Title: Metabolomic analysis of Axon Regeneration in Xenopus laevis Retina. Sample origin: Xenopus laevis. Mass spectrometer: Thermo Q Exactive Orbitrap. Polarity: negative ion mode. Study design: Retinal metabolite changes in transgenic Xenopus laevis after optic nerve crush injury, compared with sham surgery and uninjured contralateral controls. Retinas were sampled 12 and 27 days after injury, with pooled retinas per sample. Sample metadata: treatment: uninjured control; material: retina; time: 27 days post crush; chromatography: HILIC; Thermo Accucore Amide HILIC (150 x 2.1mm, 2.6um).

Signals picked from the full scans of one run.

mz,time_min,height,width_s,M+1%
162.8350,2.66,3.8e3,9,-
144.8939,2.66,3.7e3,6,-
288.0879,2.66,3.6e3,17,-
267.8481,2.66,2.5e3,32,-
149.0098,2.66,2.4e3,16,-
468.8969,2.66,2.3e3,15,-
285.9087,2.66,2.2e3,7,-
140.9117,2.66,1.9e3,8,-
133.9906,2.66,1.5e3,5,-
148.9056,2.66,1.4e3,7,-
788.5241,2.66,1.3e3,13,-
190.9966,2.68,1.4e3,8,-
789.4259,2.70,2.6e3,20,-
87.7152,2.70,2.2e3,35,-
68.9944,2.72,2.3e4,6,-
789.4424,2.72,2.5e3,10,-
84.9499,2.77,2.4e4,6,-
135.9699,2.77,1.4e4,4,-
311.1688,2.77,5.3e3,8,-
265.8510,2.77,2.9e3,14,-
196.8108,2.79,2.2e4,5,-
129.9747,2.79,2.0e4,7,-
157.8622,2.79,2.7e3,21,-
181.8991,2.79,2.2e3,36,-
271.0063,2.79,1.9e3,13,-
87.7183,2.79,1.9e3,22,-
180.8989,2.80,1.9e4,7,-
156.0558,2.80,7.9e3,5,-
163.8386,2.80,7.3e3,8,-
182.9879,2.80,3.3e3,21,-
161.8490,2.80,2.7e3,27,-
468.0776,2.80,1.5e3,30,-
87.7193,2.80,1.3e3,8,-
200.1188,2.82,3.2e4,17,-
82.9706,2.82,3.1e4,8,-
139.0009,2.82,2.8e4,13,-
381.1602,2.82,2.5e4,12,23
386.0748,2.82,2.4e4,29,-
135.9699,2.82,2.3e4,7,-
236.0868,2.82,2.1e4,13,-
200.8049,2.82,2.1e4,26,-
173.0843,2.82,1.8e4,18,-
144.9908,2.82,1.8e4,17,-
259.8163,2.82,1.7e4,12,-
218.8168,2.82,1.6e4,27,-
391.1891,2.82,1.6e4,35,-
220.8139,2.82,1.4e4,20,-
164.0040,2.82,1.4e4,21,-
189.9310,2.82,1.3e4,8,-
181.0360,2.82,1.2e4,12,-
314.1124,2.82,1.0e4,32,-
206.0124,2.82,1.0e4,21,-
155.9696,2.82,9.9e3,14,-
171.0071,2.82,9.6e3,15,-
418.0810,2.82,9.2e3,23,-
345.1834,2.82,7.8e3,14,23
258.9847,2.82,7.5e3,42,-
224.8265,2.82,7.0e3,10,-
159.8685,2.82,6.7e3,5,-
287.0781,2.82,6.4e3,14,-
105.9592,2.82,6.0e3,17,-
246.1247,2.82,5.9e3,23,-
222.0800,2.82,5.6e3,27,-
197.8007,2.82,5.5e3,4,-
231.0707,2.82,5.5e3,12,-
236.0957,2.82,5.3e3,23,-
105.0181,2.82,5.3e3,6,-
167.9310,2.82,4.9e3,16,-
270.0653,2.82,4.8e3,30,-
245.9472,2.82,4.8e3,22,-
222.8110,2.82,4.6e3,10,-
362.9699,2.82,4.2e3,45,-
368.0841,2.82,4.1e3,21,-
181.8367,2.82,3.9e3,6,-
150.9406,2.82,3.8e3,9,-
203.0182,2.82,3.7e3,8,-
121.0032,2.82,3.3e3,42,-
329.1314,2.82,3.2e3,10,-
408.1793,2.82,3.1e3,29,-
275.8242,2.82,3.1e3,20,-
297.8692,2.82,3.1e3,15,-
253.8268,2.82,3.0e3,16,-
199.7982,2.82,2.9e3,14,-
131.0349,2.82,2.8e3,16,-
107.9846,2.82,2.8e3,6,-
128.8770,2.82,2.8e3,17,-
116.9274,2.82,2.7e3,19,-
130.9915,2.82,2.7e3,19,-
157.9667,2.82,2.6e3,27,-
432.0966,2.82,2.6e3,20,-
306.9193,2.82,2.6e3,19,-
264.1355,2.82,2.6e3,9,-
300.0314,2.82,2.6e3,30,-
172.9405,2.82,2.4e3,12,-
459.1765,2.82,2.3e3,8,-
217.8652,2.82,2.2e3,22,-
188.8608,2.82,2.2e3,20,-
169.9280,2.82,2.2e3,8,-
323.0137,2.82,2.2e3,26,-
232.9301,2.82,2.2e3,17,-
